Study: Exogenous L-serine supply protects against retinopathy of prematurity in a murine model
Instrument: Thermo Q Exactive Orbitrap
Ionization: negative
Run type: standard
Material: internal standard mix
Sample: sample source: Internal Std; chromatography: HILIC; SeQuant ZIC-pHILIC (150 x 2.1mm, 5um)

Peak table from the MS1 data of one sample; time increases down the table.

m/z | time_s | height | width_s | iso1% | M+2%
78.384 | 852 | 6.4e3 | 22 | - | -
134.046 | 855 | 1.7e4 | 51 | - | -
237.088 | 855 | 6.0e3 | 68 | - | -
224.914 | 856 | 7.8e3 | 128 | - | -
203.092 | 862 | 7.7e3 | 70 | - | -
118.992 | 862 | 6.9e3 | 26 | - | -
176.081 | 862 | 6.1e3 | 37 | - | -
191.056 | 862 | 5.6e3 | 35 | - | -
134.035 | 863 | 3.5e4 | 57 | - | -
81.045 | 863 | 3.0e4 | 99 | - | -
147.066 | 863 | 2.5e4 | 73 | - | -
189.077 | 863 | 2.2e4 | 33 | - | -
187.061 | 863 | 1.9e4 | 26 | - | -
177.077 | 863 | 1.8e4 | 72 | - | -
107.024 | 863 | 1.8e4 | 32 | - | -
121.039 | 863 | 1.6e4 | 57 | - | -
172.916 | 863 | 1.5e4 | 17 | - | -
161.046 | 863 | 1.4e4 | 29 | - | -
68.013 | 863 | 1.2e4 | 58 | - | -
117.019 | 863 | 1.1e4 | 34 | - | -
204.088 | 863 | 9.9e3 | 32 | - | -
111.019 | 863 | 8.9e3 | 52 | - | -
199.072 | 863 | 8.6e3 | 19 | - | -
152.045 | 863 | 8.5e3 | 72 | - | -
135.066 | 863 | 8.4e3 | 70 | - | -
139.050 | 863 | 7.2e3 | 58 | - | -
155.035 | 863 | 7.1e3 | 29 | - | -
213.077 | 863 | 5.5e3 | 43 | - | -
149.045 | 864 | 1.9e4 | 18 | - | -
95.024 | 864 | 1.6e4 | 32 | - | -
188.056 | 864 | 1.1e4 | 28 | - | -
334.872 | 864 | 8.4e3 | 163 | - | -
142.040 | 864 | 7.1e3 | 26 | - | -
218.909 | 864 | 6.8e3 | 113 | - | -
242.103 | 864 | 6.0e3 | 41 | - | -
200.093 | 866 | 9.6e3 | 43 | - | -
125.034 | 866 | 9.3e3 | 93 | - | -
96.055 | 867 | 9.6e3 | 72 | - | -
165.077 | 867 | 9.3e3 | 55 | - | -
133.059 | 867 | 7.8e3 | 48 | - | -
78.384 | 867 | 6.9e3 | 72 | - | -
148.061 | 867 | 6.2e3 | 80 | - | -
156.943 | 870 | 3.4e4 | 12 | - | -
105.044 | 870 | 3.3e4 | 72 | - | -
159.066 | 870 | 3.2e4 | 57 | - | -
144.055 | 870 | 1.9e4 | 54 | - | -
160.050 | 870 | 1.8e4 | 61 | - | -
146.071 | 870 | 1.6e4 | 23 | - | -
216.088 | 870 | 1.6e4 | 30 | - | -
116.024 | 870 | 1.4e4 | 33 | - | -
146.035 | 870 | 1.4e4 | 26 | - | -
173.082 | 870 | 1.4e4 | 72 | - | -
173.045 | 870 | 1.4e4 | 32 | - | -
210.077 | 870 | 1.2e4 | 34 | - | -
191.092 | 870 | 1.1e4 | 23 | - | -
174.066 | 870 | 1.0e4 | 32 | - | -
185.082 | 870 | 9.7e3 | 39 | - | -
211.072 | 870 | 8.9e3 | 44 | - | -
200.056 | 870 | 8.1e3 | 73 | - | -
255.099 | 870 | 8.0e3 | 66 | - | -
143.035 | 870 | 7.0e3 | 25 | - | -
115.029 | 870 | 6.7e3 | 30 | - | -
185.046 | 870 | 6.4e3 | 12 | - | -
226.072 | 870 | 6.2e3 | 23 | - | -
94.996 | 871 | 2.6e4 | 30 | - | -
335.901 | 871 | 5.5e3 | 30 | - | -
230.903 | 873 | 6.8e3 | 146 | - | -
296.887 | 873 | 5.5e3 | 54 | - | -
212.093 | 874 | 8.9e3 | 69 | - | -
102.055 | 874 | 6.5e3 | 142 | - | -
221.921 | 874 | 5.5e3 | 108 | - | -
94.996 | 875 | 2.4e4 | 7 | - | -
172.998 | 875 | 1.2e4 | 6 | - | -
136.935 | 875 | 1.1e4 | 73 | - | -
119.039 | 875 | 7.3e3 | 6 | - | -
154.981 | 875 | 6.6e3 | 6 | - | -
76.981 | 875 | 6.3e3 | 7 | - | -
220.886 | 875 | 5.6e3 | 126 | - | -
149.045 | 877 | 2.1e4 | 17 | - | -
190.072 | 877 | 1.8e4 | 75 | - | -
106.060 | 877 | 9.1e3 | 7 | - | -
178.061 | 877 | 8.0e3 | 33 | - | -
201.088 | 877 | 6.9e3 | 12 | - | -
158.035 | 877 | 5.9e3 | 39 | - | -
106.020 | 878 | 8.9e3 | 12 | - | -
169.051 | 878 | 6.4e3 | 26 | - | -
138.066 | 880 | 1.3e4 | 30 | - | -
134.071 | 880 | 7.8e3 | 79 | - | -
76.956 | 880 | 7.3e3 | 18 | - | -
94.963 | 881 | 2.7e4 | 32 | - | -
97.039 | 881 | 9.8e3 | 70 | - | -
161.046 | 881 | 9.1e3 | 8 | - | -
193.072 | 881 | 8.3e3 | 29 | - | -
154.911 | 881 | 7.6e3 | 21 | - | -
164.081 | 881 | 7.1e3 | 12 | - | -
100.039 | 881 | 6.6e3 | 41 | - | -
140.045 | 881 | 5.5e3 | 26 | - | -
95.975 | 884 | 6.2e3 | 25 | - | -
86.032 | 884 | 6.2e3 | 18 | - | -
172.997 | 888 | 1.3e4 | 21 | - | -
